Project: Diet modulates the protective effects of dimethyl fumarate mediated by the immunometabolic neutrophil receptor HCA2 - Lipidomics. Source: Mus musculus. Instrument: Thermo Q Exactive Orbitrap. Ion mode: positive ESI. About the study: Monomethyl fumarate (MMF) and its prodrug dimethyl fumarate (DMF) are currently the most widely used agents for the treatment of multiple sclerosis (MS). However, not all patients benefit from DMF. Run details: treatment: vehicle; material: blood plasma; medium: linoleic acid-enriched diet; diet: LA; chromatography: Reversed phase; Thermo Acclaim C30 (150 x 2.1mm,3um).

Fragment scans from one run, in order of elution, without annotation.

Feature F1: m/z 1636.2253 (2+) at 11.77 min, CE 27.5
strong (>30%): 651.5343 652.5403 775.5278 776.5320 834.5966 835.6058
medium (5-30%): 506.3632 528.3500 629.5532 653.5445 675.5367 676.5397 799.5280 812.6172 813.6277 836.6167 858.5934 2145.5042

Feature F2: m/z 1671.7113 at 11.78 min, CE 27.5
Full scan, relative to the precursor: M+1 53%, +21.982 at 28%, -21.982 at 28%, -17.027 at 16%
strong (>30%): 146.9822 184.0738 651.5352 652.5368 675.5342 676.5378 775.5271 799.5256
medium (5-30%): 198.0899 629.5522 630.5588 653.5477 776.5309 800.5322 834.6042 835.6021 858.5986 859.5999

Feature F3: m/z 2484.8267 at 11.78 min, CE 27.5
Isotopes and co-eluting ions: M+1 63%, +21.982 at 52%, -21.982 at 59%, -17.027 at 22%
strong (>30%): 184.0739 651.5357 652.5383 675.5342 676.5406 775.5276 799.5335 834.6045 835.6020
medium (5-30%): 198.0896 629.5533 653.5435 677.5448 776.5345 800.5280 836.6116 858.6024 859.5994

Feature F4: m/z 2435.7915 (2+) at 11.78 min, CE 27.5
strong (>30%): 651.5331 652.5428 775.5264 834.6004 835.6000
medium (5-30%): 347.5930 538.0066 675.5336 776.5356 808.5833 812.6168 827.6322 834.7440 836.6100 858.6111 1057.0056 1218.4224 2154.5027

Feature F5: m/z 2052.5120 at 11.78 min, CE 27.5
strong (>30%): 146.9821 651.5341 775.5260 834.6008
medium (5-30%): 184.0739 198.0895 625.5236 629.5558 630.5557 652.5392 675.5321 676.5377 749.5210 776.5363 799.5209 808.5886 835.6020 858.6038

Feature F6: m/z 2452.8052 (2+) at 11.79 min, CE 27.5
strong (>30%): 651.5331 775.5242 834.6003 835.6016
medium (5-30%): 629.5551 652.5380 653.5501 675.5342 676.5406 711.6344 776.5275 796.5845 799.5326 812.6234 836.6169 858.6012 859.6084 1646.2283

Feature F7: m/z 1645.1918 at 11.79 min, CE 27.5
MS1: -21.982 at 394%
strong (>30%): 146.9822 184.0738 625.5191 651.5369 675.5351 775.5275 834.6018
medium (5-30%): 193.7034 198.0889 218.8568 291.7415 641.0581 649.5271 676.5346 749.5131 799.5354 919.9323 957.4178

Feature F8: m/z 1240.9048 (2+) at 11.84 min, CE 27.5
strong (>30%): 651.5345 775.5275 834.6005
medium (5-30%): 629.5513 652.5377 776.5280 835.6072
weak (<5%): 198.0896 491.2554 630.5557 675.5347

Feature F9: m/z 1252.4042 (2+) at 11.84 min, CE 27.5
strong (>30%): 651.5350 675.5339 775.5276 799.5283 834.6003
medium (5-30%): 629.5519 652.5364 653.5580 676.5379 776.5342 800.5359 835.6036 858.6001 859.6005
weak (<5%): 198.0900 630.5583 654.5558

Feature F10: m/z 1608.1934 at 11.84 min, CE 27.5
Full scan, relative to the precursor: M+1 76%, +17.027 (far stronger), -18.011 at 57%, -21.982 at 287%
strong (>30%): 146.9822 184.0739 613.5181 651.5339 775.5215 796.5847
medium (5-30%): 185.0775 261.3394 356.0906 466.2878 570.2905 591.5412 629.5566 639.5361 737.5150 834.6039 1065.0099 1495.1494

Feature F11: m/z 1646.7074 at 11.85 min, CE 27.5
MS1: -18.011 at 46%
strong (>30%): 146.9822 651.5345 775.5273 834.6005
medium (5-30%): 184.0739 198.0895 629.5529 652.5371 835.6036
weak (<5%): 491.2557 776.5287

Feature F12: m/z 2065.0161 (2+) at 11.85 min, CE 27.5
strong (>30%): 651.5342 675.5345 775.5259 834.6009 835.6053
medium (5-30%): 629.5518 652.5378 653.5484 676.5422 776.5267 799.5284 800.5322 836.6097 858.6017 859.6060
weak (<5%): 777.5423 834.7626 2457.9727

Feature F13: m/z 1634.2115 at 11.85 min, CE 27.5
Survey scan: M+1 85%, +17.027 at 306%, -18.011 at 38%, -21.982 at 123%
strong (>30%): 146.9822 184.0738 651.5334 675.5357 775.5234 834.6046
medium (5-30%): 198.0892 625.5212 626.5263 629.5520 639.5341 652.5438 676.5435 749.5121 750.5153 776.5270 799.5305 835.6111

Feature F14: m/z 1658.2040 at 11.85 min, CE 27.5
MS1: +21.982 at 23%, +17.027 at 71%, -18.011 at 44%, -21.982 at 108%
strong (>30%): 146.9824 651.5355 675.5368 834.6072
medium (5-30%): 179.9767 184.0739 191.1165 197.7141 198.0889 624.4660 629.5511 652.5367 653.5561 676.5336 775.5300 776.5294 799.5324 858.6085

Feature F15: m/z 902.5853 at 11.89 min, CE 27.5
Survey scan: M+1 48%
strong (>30%): 86.0967 146.9823 651.5345 775.5279
medium (5-30%): 629.5509 834.6021
weak (<5%): 91.9530 491.2538

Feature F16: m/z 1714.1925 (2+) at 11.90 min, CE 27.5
strong (>30%): 651.5353 775.5284 834.6012
medium (5-30%): 629.5507 652.5487 661.2271 675.5330 832.9633 835.5982 1424.6133 1773.9323 2073.0386 2417.2600
weak (<5%): 236.1456

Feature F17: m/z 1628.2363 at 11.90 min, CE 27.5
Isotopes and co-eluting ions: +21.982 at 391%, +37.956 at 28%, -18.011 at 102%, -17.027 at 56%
strong (>30%): 184.0739
medium (5-30%): 146.9822 185.0778 186.0778 198.0898 651.5350 652.5383 775.5262 834.6064
weak (<5%): 608.9078 613.5205 625.5145 629.5547 835.6082

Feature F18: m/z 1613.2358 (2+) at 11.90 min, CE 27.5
strong (>30%): 651.5356 652.5362 775.5203 800.6240 812.6200 834.5974
medium (5-30%): 226.6488 280.2152 675.5314 684.5262 709.5153 768.5947 776.5305 801.6176 813.6158 835.6002 836.6108 3165.7454

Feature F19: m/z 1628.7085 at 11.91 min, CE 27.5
strong (>30%): 184.0739
medium (5-30%): 146.9824 185.0765 186.0779 198.0888 651.5341 652.5405 653.5492 757.5252 775.5275 776.5378 834.6017
weak (<5%): 297.2183 384.2039 481.1209 498.3471 629.5575 675.5347

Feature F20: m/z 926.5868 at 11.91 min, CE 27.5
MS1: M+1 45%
strong (>30%): 146.9824 675.5352 799.5285
medium (5-30%): 75.0590 86.0966 91.9494 91.9557 653.5488 786.3294 858.5861
weak (<5%): 183.8304 214.1815 298.0788 551.9950

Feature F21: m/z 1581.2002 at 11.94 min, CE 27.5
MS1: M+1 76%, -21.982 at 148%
strong (>30%): 146.9823 184.0738 563.5430 651.5325 652.5377 709.5158 710.5167 768.5923 775.5327 835.6096
medium (5-30%): 340.0189 564.5473 585.5246 591.9514 769.6002 776.5253 834.5989 919.5508

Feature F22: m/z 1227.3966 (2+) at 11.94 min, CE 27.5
strong (>30%): 625.5186 651.5359 652.5388 749.5131 775.5269 808.5847 834.6028 835.6051
medium (5-30%): 309.2809 354.9388 470.2837 626.5262 629.5521 651.2477 750.5104 776.5314 809.5920 2301.9658

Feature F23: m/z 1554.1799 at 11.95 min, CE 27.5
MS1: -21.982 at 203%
strong (>30%): 146.9818 184.0738 625.5209 651.5376 683.5018 709.5166 742.5793 834.6021 1122.7783
medium (5-30%): 125.1579 181.4259 219.8526 247.3651 340.4724 427.3011 515.1131 537.5256 546.2855

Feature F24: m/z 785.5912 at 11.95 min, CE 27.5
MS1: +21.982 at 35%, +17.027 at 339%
strong (>30%): 184.0739
medium (5-30%): 86.0967 91.9533 185.0773

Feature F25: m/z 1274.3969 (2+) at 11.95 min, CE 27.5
strong (>30%): 651.5340 775.5271 834.6019
medium (5-30%): 506.7700 506.8653 629.5546 651.6367 652.5375 776.5344 835.6047 859.7996 876.0173 1076.7480
weak (<5%): 188.3248 191.2387 402.4729 454.4099 482.5262

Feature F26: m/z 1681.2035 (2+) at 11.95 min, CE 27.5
strong (>30%): 651.5339 652.5392 775.5245 776.5339 834.5994 835.5962
medium (5-30%): 315.0930 629.5508 2486.6799

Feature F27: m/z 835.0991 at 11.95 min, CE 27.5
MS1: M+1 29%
strong (>30%): 86.0967 146.9823 651.5352
medium (5-30%): 91.9530 184.0741 491.2527 629.5522 652.5383 775.5229
weak (<5%): 71.0858 81.0702 97.1015 341.3066 630.5541

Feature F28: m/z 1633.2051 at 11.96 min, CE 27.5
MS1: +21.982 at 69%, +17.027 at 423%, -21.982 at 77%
strong (>30%): 146.9821 184.0737 651.5325 775.5401 834.6049
medium (5-30%): 140.9719 154.0725 175.1127 179.1987 192.1046 219.6052 249.2021 482.8771 625.5203 770.2077 864.1649 1124.7858 1605.6848

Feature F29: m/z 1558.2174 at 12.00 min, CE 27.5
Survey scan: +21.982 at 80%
strong (>30%): 184.0740
weak (<5%): 185.0776

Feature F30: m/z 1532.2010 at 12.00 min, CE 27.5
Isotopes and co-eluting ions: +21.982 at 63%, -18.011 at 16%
strong (>30%): 184.0740
weak (<5%): 125.0003

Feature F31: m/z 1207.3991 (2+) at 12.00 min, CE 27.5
strong (>30%): 651.5359 709.5187 775.5246 834.6013
medium (5-30%): 198.0889 254.2474 257.2607 563.5407 585.5265 629.5552 652.5418 710.5191 768.5873 776.5319 835.6080

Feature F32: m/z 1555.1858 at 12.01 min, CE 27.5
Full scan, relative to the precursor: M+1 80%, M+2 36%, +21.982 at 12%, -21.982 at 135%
strong (>30%): 146.9817 184.0738 625.5219 651.5371 652.5413 683.5007 684.5065 1374.9067
medium (5-30%): 139.0692 146.9917 167.8391 202.1218 226.1960 256.0999 282.7459 473.2206 484.4678 946.6834

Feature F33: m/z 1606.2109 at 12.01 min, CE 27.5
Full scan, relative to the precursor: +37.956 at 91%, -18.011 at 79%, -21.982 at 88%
strong (>30%): 146.9820 184.0736 651.5393
medium (5-30%): 137.7408 268.6378 708.1192 775.5306 834.3126 843.5308 846.6580

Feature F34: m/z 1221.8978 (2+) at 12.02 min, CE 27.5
strong (>30%): 625.5153 651.5306 652.5442 737.5149 775.5331 834.5970 835.6194
medium (5-30%): 176.2208 313.6320 414.2837 441.1862 613.5131 2041.1296

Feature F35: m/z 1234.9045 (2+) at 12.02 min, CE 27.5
strong (>30%): 639.5379 651.5361 775.5275 834.6020
medium (5-30%): 367.1678 389.6380 430.9771 626.5309 629.5556 652.5369 663.5342 776.5276 822.6089 835.6073 860.4680 869.6288 907.5659 1190.2014

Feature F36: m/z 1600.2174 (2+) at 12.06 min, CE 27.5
strong (>30%): 381.6937 651.5404 775.5240 787.5992 834.6044 858.1938 2480.0959 3097.5984

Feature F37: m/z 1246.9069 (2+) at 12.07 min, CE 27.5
strong (>30%): 651.5331 652.5392 663.5351 775.5334 834.6014
medium (5-30%): 181.7256 202.5315 215.2182 249.5172 664.5363 787.5259 835.6022 846.6041 1254.8032 1411.9896 1608.6967

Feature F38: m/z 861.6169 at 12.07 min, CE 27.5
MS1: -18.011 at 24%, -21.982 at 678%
strong (>30%): 86.0969 91.9530 146.9824 184.0742 678.5515
medium (5-30%): 79.8753 87.1005 91.9476 230.0192 240.7306 656.5714 677.5310

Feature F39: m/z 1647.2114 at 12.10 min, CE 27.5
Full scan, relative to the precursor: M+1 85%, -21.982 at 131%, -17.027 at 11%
strong (>30%): 146.9821 651.5351 652.5372 775.5261 776.5294 834.6066 835.6008
medium (5-30%): 184.0736 198.0897 327.3195 341.3076 620.7786 625.5095 629.5549 786.5231 991.9201 1027.9934 1203.9873

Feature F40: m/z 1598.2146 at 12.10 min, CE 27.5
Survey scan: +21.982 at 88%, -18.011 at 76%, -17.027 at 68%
strong (>30%): 184.0739
medium (5-30%): 185.0776
weak (<5%): 125.0000 146.9818 473.7675 616.7535 651.5322 981.6340 1280.0524

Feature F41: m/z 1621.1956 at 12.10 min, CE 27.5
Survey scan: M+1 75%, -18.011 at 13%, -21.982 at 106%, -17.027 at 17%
strong (>30%): 146.9819 184.0735 625.5205 626.5216 651.5355 652.5392 775.5246 834.5974
medium (5-30%): 242.0220 242.3697 245.7693 260.4269 279.2363 307.4963 318.0639 323.0663 422.5655 749.5121

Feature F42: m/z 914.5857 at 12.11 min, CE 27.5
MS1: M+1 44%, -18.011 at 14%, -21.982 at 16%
strong (>30%): 91.9517 146.9823 283.0202 663.5332 787.5232
medium (5-30%): 86.0966 184.0736 269.1004 275.7797 284.9886 309.2805 512.5835 634.3393 641.5496 846.5991

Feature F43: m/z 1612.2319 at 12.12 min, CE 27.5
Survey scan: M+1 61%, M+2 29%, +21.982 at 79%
strong (>30%): 184.0741
medium (5-30%): 146.9813 163.2684 169.2373 175.9133 182.9717 221.4998 227.4488 424.8891 724.8105 745.9248

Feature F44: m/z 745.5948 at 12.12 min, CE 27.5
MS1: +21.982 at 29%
strong (>30%): 184.0740
medium (5-30%): 91.9529 185.0780 604.5400
weak (<5%): 86.0967

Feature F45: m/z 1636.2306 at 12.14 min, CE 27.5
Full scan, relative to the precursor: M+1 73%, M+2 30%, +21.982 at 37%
strong (>30%): 184.0739
medium (5-30%): 146.9823 185.5901 192.4568 207.7849 292.4511 651.5359 652.5380

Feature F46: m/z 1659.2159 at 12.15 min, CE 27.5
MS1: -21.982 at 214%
strong (>30%): 114.9408 141.8908 146.9819 184.0728 323.5365 394.5953 434.4363 475.4545 663.5425 1098.2119 1375.6237
medium (5-30%): 114.6717 116.2344

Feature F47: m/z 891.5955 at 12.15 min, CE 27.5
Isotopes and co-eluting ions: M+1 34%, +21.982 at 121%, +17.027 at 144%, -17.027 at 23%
strong (>30%): 91.9475 91.9537 146.9825 184.0738 336.9422 356.2992 640.5375
medium (5-30%): 469.3392

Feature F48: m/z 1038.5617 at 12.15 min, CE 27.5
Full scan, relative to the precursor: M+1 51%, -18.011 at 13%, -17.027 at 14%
strong (>30%): 91.9533 146.9822 651.5313 775.5168 834.5922
medium (5-30%): 73.9220 86.0967 452.1222 552.1545 638.7857 779.5426

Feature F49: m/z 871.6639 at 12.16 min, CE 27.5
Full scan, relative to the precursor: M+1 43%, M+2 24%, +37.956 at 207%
strong (>30%): 88.0587 91.9480 91.9531 184.0740 309.2777 603.0538
medium (5-30%): 241.2343 243.9445

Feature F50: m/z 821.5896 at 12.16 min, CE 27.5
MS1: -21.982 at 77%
strong (>30%): 184.0741
medium (5-30%): 86.0970 91.9527 185.0775
weak (<5%): 79.8689 94.0719 216.7722

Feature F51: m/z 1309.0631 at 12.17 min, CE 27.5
strong (>30%): 91.9491 146.9829 158.1737 436.6568 509.1331 563.5397 683.5068 709.5159 768.5930 965.8393

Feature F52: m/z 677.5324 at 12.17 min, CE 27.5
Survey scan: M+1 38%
strong (>30%): 91.9507 285.2439 286.2458 677.5298
medium (5-30%): 71.0857 85.0902 185.8785 229.1550 374.1813 461.3585 477.3526 598.3062

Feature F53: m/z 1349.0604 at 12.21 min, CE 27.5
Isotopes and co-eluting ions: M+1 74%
strong (>30%): 146.9821 577.5200 599.4982 723.4887
medium (5-30%): 100.8521 107.1370 184.9857 350.0087 375.3287 625.5171

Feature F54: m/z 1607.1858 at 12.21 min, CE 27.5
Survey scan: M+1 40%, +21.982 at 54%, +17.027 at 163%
strong (>30%): 184.0738
medium (5-30%): 161.5075 185.0771 331.9926 342.0817 371.0940 486.7054 739.5978

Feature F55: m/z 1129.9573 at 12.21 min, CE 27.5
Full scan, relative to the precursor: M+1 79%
strong (>30%): 563.4663 589.4821
weak (<5%): 91.9525 589.3872

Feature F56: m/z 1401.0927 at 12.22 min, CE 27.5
strong (>30%): 146.9825 651.5352 652.5380
medium (5-30%): 112.9861 359.7671 630.5573 775.5197 776.5275 834.5903 835.5927 949.7378 1118.4761

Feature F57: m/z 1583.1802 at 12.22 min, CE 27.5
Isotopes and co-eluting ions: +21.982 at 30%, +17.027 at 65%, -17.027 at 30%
strong (>30%): 184.0741
medium (5-30%): 111.5810 146.9825 148.3965 185.0779 205.6934 252.9458 260.1211 267.0735 297.9892 609.2647 810.2864 832.5306 1187.5924

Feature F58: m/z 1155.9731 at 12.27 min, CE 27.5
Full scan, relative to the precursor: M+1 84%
strong (>30%): 589.4820
weak (<5%): 91.9525

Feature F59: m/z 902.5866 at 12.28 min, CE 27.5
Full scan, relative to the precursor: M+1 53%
strong (>30%): 86.0967 146.9822 651.5347 775.5269
medium (5-30%): 91.9504 341.3066 629.5533 834.6036

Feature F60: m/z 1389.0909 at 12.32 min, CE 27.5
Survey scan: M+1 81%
strong (>30%): 146.9821 639.5338 763.5328
medium (5-30%): 137.8548 254.8574 258.3267 430.0858 540.8774 547.6162 617.5519 639.4338 785.9825 786.1201 822.6036 1326.1924
weak (<5%): 117.9566

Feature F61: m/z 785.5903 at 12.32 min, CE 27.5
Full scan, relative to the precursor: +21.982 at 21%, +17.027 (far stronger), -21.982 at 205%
strong (>30%): 184.0739
medium (5-30%): 86.0967 146.9822 185.0776

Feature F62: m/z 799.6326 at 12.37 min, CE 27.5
strong (>30%): 184.0739
medium (5-30%): 185.0776 186.0784
weak (<5%): 86.0966 91.9489

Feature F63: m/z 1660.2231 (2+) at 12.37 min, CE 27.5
strong (>30%): 639.5365 651.5359 652.5349 677.5482 763.5269 775.5290 801.5453 822.6117 834.5897 835.6081 860.6114
medium (5-30%): 249.0337 392.7838 499.2350 3101.6846

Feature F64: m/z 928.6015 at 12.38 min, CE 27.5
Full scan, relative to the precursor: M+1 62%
strong (>30%): 86.0965 91.9488 91.9550 146.9824 677.5511
medium (5-30%): 107.8694 184.0750 655.5670 801.5401 809.0707 842.8342 860.6183

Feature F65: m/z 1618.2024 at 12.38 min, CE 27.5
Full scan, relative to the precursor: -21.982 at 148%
strong (>30%): 184.0740
medium (5-30%): 146.9820 185.0770 194.0527 221.8949 252.4612 651.5383 652.5430 671.7817 945.7462 1184.9089

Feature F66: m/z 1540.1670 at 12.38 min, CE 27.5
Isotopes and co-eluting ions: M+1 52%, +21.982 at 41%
strong (>30%): 184.0741
medium (5-30%): 229.3115 295.2581 427.1735 506.9642 847.2393 861.9021
weak (<5%): 108.3343

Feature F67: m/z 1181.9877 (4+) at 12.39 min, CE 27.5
strong (>30%): 589.4843 615.4965 834.5976 1197.8198 1198.8075 1527.8281
medium (5-30%): 364.8154 433.7048 529.2731 615.5877 652.5391 719.7661 769.8831 775.5298 776.5285 835.6085 931.2395 1528.8511

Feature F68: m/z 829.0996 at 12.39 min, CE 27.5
strong (>30%): 184.0740
medium (5-30%): 91.9507 185.0776 186.0795
weak (<5%): 67.9849 156.9066 161.1895 379.0216

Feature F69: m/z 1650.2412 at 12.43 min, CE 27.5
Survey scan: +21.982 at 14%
strong (>30%): 184.0739
medium (5-30%): 185.0774

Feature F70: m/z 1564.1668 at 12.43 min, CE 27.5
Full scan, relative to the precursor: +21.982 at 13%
strong (>30%): 184.0739
medium (5-30%): 185.0770
weak (<5%): 812.6245

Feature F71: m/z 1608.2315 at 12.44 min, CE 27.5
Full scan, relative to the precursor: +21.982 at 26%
strong (>30%): 184.0739
weak (<5%): 125.0001 185.0775

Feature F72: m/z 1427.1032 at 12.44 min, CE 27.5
strong (>30%): 146.9821 651.5348 775.5239
medium (5-30%): 341.3050 629.5458 834.5975
weak (<5%): 797.7886 815.1722

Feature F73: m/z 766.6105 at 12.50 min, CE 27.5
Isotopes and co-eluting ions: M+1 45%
strong (>30%): 184.0740
weak (<5%): 86.0967

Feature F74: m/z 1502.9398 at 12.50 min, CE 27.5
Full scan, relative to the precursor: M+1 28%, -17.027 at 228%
strong (>30%): 186.0766 204.0872 264.2691
medium (5-30%): 126.0554 127.0587 138.0551 144.0658 145.0692 168.0659 187.0805 205.0906 206.0926 265.2723 266.2755 290.0876 631.6204
weak (<5%): 139.0590 282.2788
